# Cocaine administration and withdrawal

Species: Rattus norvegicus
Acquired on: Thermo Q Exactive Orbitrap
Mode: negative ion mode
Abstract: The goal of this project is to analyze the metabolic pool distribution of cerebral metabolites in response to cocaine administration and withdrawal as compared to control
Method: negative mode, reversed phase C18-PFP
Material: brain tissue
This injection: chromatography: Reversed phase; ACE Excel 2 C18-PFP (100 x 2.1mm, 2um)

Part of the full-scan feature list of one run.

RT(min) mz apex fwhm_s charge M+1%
5.00 343.3 1.7e4 3 - -
5.00 486.4 1.1e4 2 - -
5.00 552.5 9.8e3 3 - -
5.00 344.2 8.2e3 5 - -
5.00 326.4 7.2e3 4 - -
5.00 894.3 6.6e3 5 - -
5.00 368.3 6.5e3 4 - -
5.00 973.2 6.4e3 3 1 41
5.00 684.7 5.6e3 3 1 56
5.01 928.0 9.1e3 3 - -
5.01 926.7 8.7e3 5 - -
5.01 739.2 8.1e3 3 - -
5.01 472.3 7.5e3 8 - -
5.01 418.4 7.2e3 2 - -
5.01 512.4 7.0e3 3 - -
5.01 814.8 6.7e3 3 - -
5.01 600.6 6.7e3 4 - -
5.01 487.3 6.4e3 8 - -
5.01 833.9 6.1e3 3 - -
5.01 257.2 3.6e4 2 - -
5.01 943.4 3.5e4 2 1 62
5.01 859.5 3.0e4 2 1 33
5.01 921.1 2.5e4 2 1 57
5.01 903.2 2.4e4 2 1 56
5.01 513.1 1.8e4 2 - -
5.01 597.0 1.7e4 2 - -
5.01 490.5 1.6e4 3 - -
5.01 505.1 1.5e4 2 - -
5.01 700.3 1.2e4 3 - -
5.01 965.5 1.1e4 2 1 75
5.01 873.2 1.1e4 2 - -
5.01 575.2 1.1e4 4 1 38
5.01 376.3 1.1e4 2 - -
5.01 378.3 9.9e3 3 - -
5.01 506.2 9.4e3 3 - -
5.01 997.3 8.1e3 3 - -
5.01 467.3 7.8e3 2 - -
5.01 935.4 6.1e3 4 - -
5.01 469.3 6.1e3 12 - -
5.01 853.4 6.0e3 3 1 85
5.01 949.4 5.8e3 6 - -
5.02 539.0 3.5e4 2 1 23
5.02 447.2 2.6e4 2 1 30
5.02 292.1 2.3e4 2 - -
5.02 235.2 2.0e4 3 1 21
5.02 313.3 1.9e4 6 - -
5.02 239.2 1.8e4 2 - -
5.02 453.2 1.4e4 3 - -
5.02 553.2 9.2e3 3 - -
5.02 909.6 5.8e3 3 - -
5.02 531.5 5.8e3 4 - -
5.02 842.2 5.8e3 5 - -
5.02 443.3 5.5e3 5 - -
5.03 215.2 1.9e4 2 - -
5.03 211.2 1.4e4 3 1 22
5.03 217.2 1.1e4 2 - -
5.03 619.1 9.5e3 6 - -
5.03 532.4 8.7e3 3 - -
5.03 300.2 8.3e3 3 - -
5.03 555.0 5.8e3 5 - -
5.04 285.1 2.8e4 3 - -
5.04 449.3 2.7e4 2 - -
5.04 227.3 2.1e4 2 1 27
5.04 341.3 1.8e4 2 - -
5.04 357.2 9.0e3 5 - -
5.04 977.1 6.7e3 4 - -
5.04 829.3 5.6e3 7 - -
5.04 299.1 1.5e4 2 - -
5.04 392.6 1.0e4 4 - -
5.04 907.8 9.4e3 3 - -
5.04 511.3 7.3e3 5 - -
5.04 258.2 6.6e3 4 - -
5.04 531.2 6.1e3 4 - -
5.04 298.4 6.1e3 3 - -
5.04 843.3 5.6e3 8 - -
5.04 533.4 5.6e3 3 - -
5.04 756.7 5.5e3 4 - -
5.05 537.3 1.1e4 2 1 46
5.05 608.5 7.8e3 4 - -
5.05 349.2 7.6e3 5 - -
5.05 286.9 6.8e3 6 - -
5.05 624.7 6.0e3 3 - -
5.05 955.2 5.8e3 3 - -
5.05 534.4 5.4e3 9 - -
5.06 230.2 1.8e4 2 - -
5.06 834.2 1.1e4 3 - -
5.06 910.1 8.4e3 4 - -
5.06 358.1 7.6e3 2 - -
5.06 380.4 6.5e3 2 - -
5.06 701.4 6.1e3 7 - -
5.06 673.2 5.9e3 5 - -
5.06 586.5 5.8e3 4 - -
5.06 386.4 5.4e3 13 - -
5.07 291.2 2.0e4 3 - -
5.07 206.4 1.0e4 3 - -
5.07 505.4 9.5e3 2 - -
5.07 442.7 7.6e3 5 - -
5.07 591.4 6.7e3 4 1 43
5.07 604.1 5.8e3 5 - -
5.07 868.4 5.5e3 6 - -
5.07 652.5 5.5e3 8 - -
5.07 338.5 5.4e3 8 - -
5.07 185.1 3.0e4 3 1 13
5.07 318.3 1.9e4 2 - -
5.07 960.9 1.2e4 3 - -
5.07 205.1 9.8e3 2 - -
5.07 462.3 9.1e3 4 - -
5.07 419.1 7.8e3 3 - -
5.07 564.4 7.7e3 2 - -
5.07 913.4 7.2e3 5 - -
5.07 934.5 6.6e3 4 - -
5.07 434.3 6.5e3 15 - -
5.07 855.7 6.2e3 3 - -
5.07 560.5 5.5e3 5 - -
5.07 699.3 5.5e3 7 - -
5.07 900.1 5.4e3 2 - -
5.08 184.1 1.5e4 52 - -
5.08 385.3 1.3e4 3 - -
5.08 233.2 1.1e4 2 - -
5.08 885.1 1.1e4 2 - -
5.08 524.6 1.0e4 2 - -
5.08 496.9 9.0e3 3 - -
5.08 953.2 6.2e3 3 - -
5.08 488.4 6.1e3 3 - -
5.08 941.2 5.4e3 4 - -
5.09 517.3 1.1e4 2 - -
5.09 478.3 6.4e3 8 - -
5.09 440.5 6.4e3 3 - -
5.09 846.1 5.5e3 6 - -
5.09 209.2 2.1e4 2 1 12
5.09 356.6 1.2e4 3 - -
5.09 334.4 1.0e4 5 - -
5.09 412.3 8.2e3 4 - -
5.09 993.1 6.7e3 4 - -
5.09 947.1 5.6e3 6 - -
5.10 265.2 2.7e4 2 - -
5.10 382.4 1.4e4 2 - -
5.10 353.3 9.9e3 9 - -
5.10 245.2 9.7e3 2 - -
5.10 879.3 7.7e3 7 - -
5.10 480.3 7.2e3 4 - -
5.10 383.3 6.9e3 5 - -
5.10 633.1 6.7e3 4 - -
5.10 484.6 6.0e3 3 - -
5.10 648.3 5.7e3 5 - -
5.10 370.4 5.6e3 5 - -
5.10 949.7 5.4e3 4 - -
5.11 315.3 3.7e4 2 - -
5.11 325.3 1.4e4 3 - -
5.11 908.6 1.3e4 7 - -
5.11 740.6 1.1e4 3 - -
5.12 301.1 2.3e4 3 1 21
5.12 819.6 1.5e4 3 - -
5.12 753.6 1.4e4 3 - -
5.12 432.2 1.1e4 3 - -
5.12 415.1 1.1e4 6 - -
5.12 611.3 9.4e3 3 - -
5.12 994.1 8.9e3 2 - -
5.12 645.4 6.7e3 5 - -
5.12 254.3 5.8e3 6 - -
5.12 673.7 5.8e3 4 - -
5.12 329.4 2.0e4 3 - -
5.12 463.2 1.7e4 3 - -
5.12 336.6 1.0e4 3 - -
5.12 421.0 9.2e3 2 - -
5.12 464.3 9.2e3 3 - -
5.12 997.0 8.7e3 3 1 74
5.12 832.2 7.9e3 3 - -
5.12 845.2 7.5e3 3 - -
5.12 725.1 7.0e3 2 - -
5.12 808.9 6.4e3 5 - -
5.12 426.3 5.6e3 11 - -
5.12 814.4 5.6e3 6 1 67
5.12 744.9 5.5e3 7 - -
5.12 466.5 5.5e3 3 - -
5.12 495.3 5.4e3 9 - -
5.13 229.1 1.5e4 5 - -
5.13 951.2 1.5e4 2 - -
5.13 740.5 1.4e4 4 - -
5.13 703.2 1.0e4 2 - -
5.13 973.2 7.8e3 3 - -
5.13 413.3 6.9e3 7 - -
5.13 526.4 6.1e3 8 - -
5.13 907.3 6.1e3 3 - -
5.13 379.2 5.8e3 3 - -
5.13 851.8 5.6e3 3 - -
5.13 791.1 5.5e3 6 - -
5.14 290.2 3.6e4 1 - -
5.14 679.3 3.1e4 2 1 38
5.14 337.2 1.8e4 2 - -
5.14 498.4 1.8e4 3 1 51
5.14 417.3 1.3e4 3 - -
5.14 701.3 1.3e4 2 - -
5.14 233.2 1.3e4 2 - -
5.14 952.6 1.2e4 3 1 90
5.14 784.8 8.9e3 4 - -
5.14 738.4 8.6e3 2 1 60
5.14 539.2 8.0e3 4 - -
5.14 274.1 7.1e3 2 - -
5.14 723.2 5.7e3 6 1 66
5.14 304.3 3.1e4 2 - -
5.14 479.3 1.5e4 2 - -
5.14 416.2 1.3e4 2 - -
5.14 408.2 1.2e4 3 - -
5.14 492.6 1.1e4 3 - -
5.14 514.3 9.8e3 4 - -
5.14 420.4 9.4e3 5 - -
5.14 430.2 9.0e3 5 - -
5.14 455.3 8.4e3 2 - -
5.14 585.4 6.7e3 7 - -
5.14 816.8 6.7e3 2 - -
5.14 745.4 6.4e3 3 - -
5.14 181.0 6.3e3 7 - -
5.14 742.3 5.8e3 5 - -
5.14 733.7 5.8e3 3 - -
5.14 860.4 5.5e3 8 - -
5.15 402.2 3.5e4 3 - -
5.15 319.3 2.7e4 6 - -
5.15 934.4 2.5e4 2 - -
5.15 305.2 1.4e4 2 - -
5.15 381.3 1.3e4 3 - -
5.15 115.0 9.1e3 54 - -
5.15 796.5 6.5e3 3 - -
5.15 902.0 6.0e3 4 - -
5.16 476.1 1.2e4 2 - -
5.16 497.3 1.1e4 2 - -
5.16 905.8 1.1e4 2 - -
5.16 506.5 1.1e4 3 - -
5.16 980.9 9.6e3 3 - -
5.16 533.3 9.4e3 3 - -
5.16 563.4 8.7e3 3 - -
5.16 362.4 6.8e3 4 - -
5.16 771.3 6.6e3 3 - -
5.16 678.0 6.5e3 5 - -
5.16 548.3 6.0e3 3 - -
5.16 776.3 5.9e3 5 - -
5.16 816.3 5.9e3 5 - -
5.16 756.1 5.4e3 4 - -
5.16 352.3 5.4e3 5 - -
5.16 878.3 3.5e4 2 - -
5.16 470.4 1.9e4 3 - -
5.16 431.3 1.7e4 2 - -
5.16 859.4 1.6e4 4 - -
5.16 767.4 1.6e4 3 - -
5.16 475.1 1.5e4 2 - -
5.16 235.2 1.4e4 5 - -
5.16 881.9 1.4e4 2 - -
5.16 845.0 1.4e4 5 - -
5.16 728.0 1.2e4 2 - -
5.16 496.3 1.2e4 2 - -
5.16 338.4 1.2e4 4 - -
5.16 717.5 1.2e4 4 - -
5.16 900.5 1.2e4 5 - -
5.16 530.4 1.2e4 2 - -
5.16 203.2 1.1e4 2 - -
5.16 861.4 1.1e4 2 - -
5.16 883.9 1.1e4 5 - -
5.16 770.7 9.8e3 3 - -
5.16 169.1 9.2e3 5 - -
5.16 518.4 9.1e3 3 - -
5.16 536.4 8.8e3 5 - -
5.16 595.5 8.2e3 4 - -
5.16 961.7 7.4e3 5 - -
5.16 746.6 7.2e3 4 - -
5.16 472.3 7.0e3 8 - -
5.16 556.4 6.7e3 4 - -
5.16 205.2 6.4e3 5 - -
5.16 612.3 6.1e3 6 - -
5.16 460.5 5.9e3 11 - -
5.16 847.6 5.8e3 8 - -
5.16 163.1 5.8e3 3 - -
5.16 466.3 5.7e3 3 - -
5.16 503.2 5.6e3 2 - -
5.17 908.1 2.3e4 3 - -
5.17 385.2 1.7e4 3 - -
5.17 766.4 1.5e4 4 - -
5.17 515.3 1.0e4 5 - -
5.17 967.6 1.0e4 3 - -
5.17 976.8 1.0e4 4 - -
5.17 975.2 9.8e3 5 - -
5.17 500.4 8.2e3 5 - -
5.17 411.3 7.7e3 5 - -
5.17 788.2 7.3e3 6 - -
5.17 855.6 7.0e3 4 - -
5.17 875.7 6.8e3 2 - -
5.17 522.6 6.3e3 3 - -
5.17 594.1 6.3e3 5 - -
5.17 798.7 5.9e3 4 - -
5.17 743.5 5.5e3 9 - -
5.18 705.2 2.4e4 2 - -
5.18 263.2 2.1e4 2 - -
5.18 810.7 2.0e4 8 - -
5.18 977.8 1.3e4 2 1 75
5.18 986.8 1.1e4 3 - -
5.18 911.9 9.8e3 5 - -
5.18 580.2 9.6e3 4 - -
5.18 741.3 8.9e3 2 - -
5.18 747.6 8.8e3 2 - -
5.18 363.0 8.3e3 4 - -
5.18 264.2 7.9e3 3 - -
5.18 629.3 7.5e3 5 - -
5.18 778.4 5.4e3 5 - -
5.18 427.9 2.4e4 2 - -
5.18 417.2 1.5e4 2 - -
5.18 727.2 1.2e4 5 - -
5.18 360.2 1.1e4 2 - -
5.18 340.4 1.1e4 6 - -
5.18 751.7 1.0e4 2 - -
5.18 671.3 9.5e3 3 - -
5.18 874.4 5.9e3 3 - -
5.18 782.2 5.7e3 3 - -
5.19 446.3 2.9e4 2 - -
5.19 285.4 2.7e4 3 - -
5.19 914.1 9.9e3 8 - -
5.19 752.7 9.0e3 4 - -
5.19 847.2 8.5e3 3 - -
5.19 384.2 8.3e3 5 - -
5.19 649.3 7.7e3 3 - -
5.19 864.5 6.0e3 13 - -
5.19 647.2 5.5e3 10 - -
5.19 438.3 5.5e3 7 - -
5.20 447.3 1.5e4 2 - -
5.20 926.2 1.4e4 3 - -
5.20 267.3 1.4e4 3 - -
5.20 645.7 1.1e4 3 - -
5.20 771.0 1.1e4 1 - -
5.20 950.0 1.0e4 3 - -
5.20 818.7 9.2e3 3 - -
5.20 856.0 9.0e3 3 - -
5.20 918.2 8.0e3 4 - -
5.20 444.4 7.8e3 4 - -
5.20 960.3 6.6e3 4 - -
5.20 427.4 6.1e3 4 - -
5.20 980.0 5.8e3 3 - -
5.20 437.2 5.4e3 3 - -
5.21 939.1 3.5e4 3 - -
5.21 387.0 1.7e4 2 - -
5.21 184.1 1.6e4 4 - -
5.21 562.9 1.4e4 2 - -
5.21 854.1 1.4e4 3 - -
5.21 541.3 1.3e4 2 - -
5.21 278.3 1.0e4 1 - -
5.21 880.4 1.0e4 2 1 68
5.21 389.3 8.4e3 6 - -
5.21 453.3 7.3e3 5 - -
5.21 837.1 7.0e3 2 - -
5.21 674.4 5.8e3 5 - -
5.21 403.2 2.9e4 2 1 26
5.21 461.3 1.9e4 2 - -
5.21 243.2 1.8e4 2 - -
5.21 464.7 1.4e4 2 - -
5.21 902.6 1.1e4 2 - -
5.21 646.5 1.1e4 3 - -
5.21 463.3 9.7e3 2 - -
5.21 928.0 9.3e3 2 - -
5.21 420.5 7.7e3 3 - -
5.21 487.2 6.8e3 4 - -
5.21 795.3 6.1e3 4 - -
5.21 812.7 5.9e3 2 - -
5.21 707.1 5.6e3 3 - -
5.22 296.4 2.5e4 4 - -
5.22 371.0 1.9e4 2 - -
5.22 262.1 1.4e4 3 - -
5.22 439.3 1.2e4 5 - -
5.22 382.1 1.0e4 4 - -
5.22 337.2 9.8e3 4 - -
5.22 307.3 8.0e3 3 - -
5.22 962.2 7.4e3 5 - -
5.22 901.4 7.0e3 5 - -
5.22 656.6 5.9e3 3 - -
5.22 987.9 5.7e3 11 - -
5.22 838.5 5.6e3 7 - -
5.22 504.5 5.4e3 5 - -
5.23 663.2 3.7e4 2 - -
5.23 925.8 1.5e4 6 - -
5.23 343.3 1.4e4 7 - -
5.23 498.3 1.4e4 3 - -
5.23 416.2 1.4e4 3 - -
5.23 869.5 1.1e4 7 - -
5.23 474.2 1.1e4 3 - -
5.23 413.3 9.9e3 3 - -
5.23 891.6 9.8e3 4 - -
5.23 158.1 9.4e3 2 - -
5.23 526.4 9.4e3 1 - -
5.23 963.0 8.6e3 3 - -
5.23 219.3 8.1e3 3 - -
5.23 503.5 7.9e3 2 - -
5.23 721.0 7.8e3 2 - -
5.23 729.2 6.4e3 3 - -
5.23 668.8 5.6e3 5 - -
5.23 843.1 3.0e4 7 - -
5.23 457.4 2.0e4 4 - -
5.23 335.1 1.8e4 3 - -
5.23 516.2 1.6e4 2 - -
5.23 884.5 1.4e4 4 - -
5.23 878.3 1.3e4 3 - -
5.23 164.2 1.3e4 2 - -
5.23 839.8 1.2e4 2 - -
5.23 476.5 1.1e4 3 - -
5.23 431.3 1.1e4 2 - -
